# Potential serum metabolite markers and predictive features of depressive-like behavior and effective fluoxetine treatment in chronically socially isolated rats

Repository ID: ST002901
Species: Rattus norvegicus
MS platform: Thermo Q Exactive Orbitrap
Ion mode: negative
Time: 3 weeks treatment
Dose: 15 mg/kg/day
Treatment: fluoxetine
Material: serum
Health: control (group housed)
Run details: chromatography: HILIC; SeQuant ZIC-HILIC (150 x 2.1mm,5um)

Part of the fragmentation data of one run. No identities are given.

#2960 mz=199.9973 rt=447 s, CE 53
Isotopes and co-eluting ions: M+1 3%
m/z	Int.
56.892	8
57.976	29
79.958	100
99.120	9
119.052	38
121.031	68

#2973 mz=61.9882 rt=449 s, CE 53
m/z	Int.
61.988	100

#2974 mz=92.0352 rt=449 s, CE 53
m/z	Int.
50.560	12
74.370	15
75.265	18
82.853	15
86.037	14
90.432	15
92.035	100

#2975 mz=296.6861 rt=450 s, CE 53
m/z	Int.
78.919	48
80.917	100
296.686	30

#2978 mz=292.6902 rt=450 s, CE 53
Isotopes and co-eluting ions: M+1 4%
m/z	Int.
78.919	100
80.917	7
91.974	3
238.931	2
292.691	23

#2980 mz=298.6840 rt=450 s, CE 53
m/z	Int.
78.919	5
80.917	100
91.977	2
298.685	22

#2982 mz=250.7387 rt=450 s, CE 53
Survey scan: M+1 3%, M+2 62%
m/z	Int.
78.919	100
80.917	89
83.083	5
91.974	5
208.953	5
250.739	28

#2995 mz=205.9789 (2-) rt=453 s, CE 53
m/z	Int.
79.958	100
91.020	9
132.023	5
135.010	3
166.001	35
167.051	5
195.046	19
223.040	13
251.035	6
252.043	38

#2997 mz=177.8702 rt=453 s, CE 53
m/z	Int.
53.169	11
60.560	11
71.178	13
74.941	13
78.919	86
80.294	13
80.917	100

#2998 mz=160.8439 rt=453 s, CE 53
m/z	Int.
78.919	100
80.917	99
122.146	8

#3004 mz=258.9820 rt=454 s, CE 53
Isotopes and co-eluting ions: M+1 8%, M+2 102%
m/z	Int.
78.919	100
91.974	22
104.113	14
165.820	15
185.238	16

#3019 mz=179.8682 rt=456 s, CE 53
m/z	Int.
52.253	6
56.190	6
80.917	100
81.253	6
83.153	6
89.647	6
102.809	7
146.565	7
153.584	6
159.337	6

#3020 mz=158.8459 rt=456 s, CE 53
m/z	Int.
75.052	3
78.919	100
110.009	3
158.845	5

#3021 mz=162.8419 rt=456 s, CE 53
m/z	Int.
59.017	3
80.917	100
91.975	5
162.842	6

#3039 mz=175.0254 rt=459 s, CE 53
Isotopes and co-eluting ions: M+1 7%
m/z	Int.
67.985	20
87.010	100
89.049	23
91.974	41
123.131	22
130.832	21

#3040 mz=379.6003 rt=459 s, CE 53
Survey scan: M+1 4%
m/z	Int.
80.917	100
90.922	6
91.975	9
131.096	8
298.684	31

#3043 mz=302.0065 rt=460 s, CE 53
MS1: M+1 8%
m/z	Int.
56.085	9
57.065	7
64.962	6
78.919	8
80.917	100
91.975	15
258.897	8
260.920	8

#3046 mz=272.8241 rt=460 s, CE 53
m/z	Int.
50.101	41
52.967	39
63.532	54
69.498	50
78.919	100
85.279	42
92.745	52
116.549	48
123.825	51
178.634	52
205.154	54

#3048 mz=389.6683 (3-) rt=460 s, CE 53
m/z	Int.
80.917	50
91.972	12
91.977	22
126.093	12
194.730	14
196.058	12
228.826	50
230.825	16
246.837	100
248.835	52
302.256	14
307.744	35
309.742	56
310.750	26
389.671	25

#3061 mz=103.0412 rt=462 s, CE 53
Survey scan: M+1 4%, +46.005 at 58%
m/z	Int.
57.034	62
59.014	100
66.063	29
73.030	80
90.038	31
99.124	30
103.041	83

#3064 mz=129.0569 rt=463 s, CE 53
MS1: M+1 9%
m/z	Int.
53.207	75
58.205	60
59.845	61
76.200	68
114.332	76
120.051	72
126.244	78
129.057	100

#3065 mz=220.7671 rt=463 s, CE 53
m/z	Int.
76.970	7
78.919	100
91.973	13
173.009	7
207.090	5
220.767	47

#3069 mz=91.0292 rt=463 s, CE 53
m/z	Int.
56.518	25
60.105	22
75.435	24
84.684	24
91.029	100

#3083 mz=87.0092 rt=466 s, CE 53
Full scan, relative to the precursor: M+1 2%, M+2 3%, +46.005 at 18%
m/z	Int.
54.728	15
57.568	17
58.135	17
60.092	18
60.742	20
64.618	17
72.367	17
79.805	19
82.656	21
87.009	100

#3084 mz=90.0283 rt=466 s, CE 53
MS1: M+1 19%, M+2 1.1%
m/z	Int.
66.692	3
90.028	100

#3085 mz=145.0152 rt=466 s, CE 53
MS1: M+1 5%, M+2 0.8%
m/z	Int.
101.026	100
131.070	70
137.739	78

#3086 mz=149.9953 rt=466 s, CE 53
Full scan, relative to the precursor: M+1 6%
m/z	Int.
52.697	42
53.763	30
56.483	32
72.535	37
92.873	36
96.638	35
106.006	45
125.309	39
133.536	39
149.996	100

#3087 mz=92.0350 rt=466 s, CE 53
m/z	Int.
80.295	14
92.035	100

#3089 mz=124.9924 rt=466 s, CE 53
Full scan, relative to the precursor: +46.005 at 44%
m/z	Int.
79.958	100
94.982	18
106.982	5
124.993	50

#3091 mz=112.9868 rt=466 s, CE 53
m/z	Int.
64.577	22
68.996	100
101.877	19
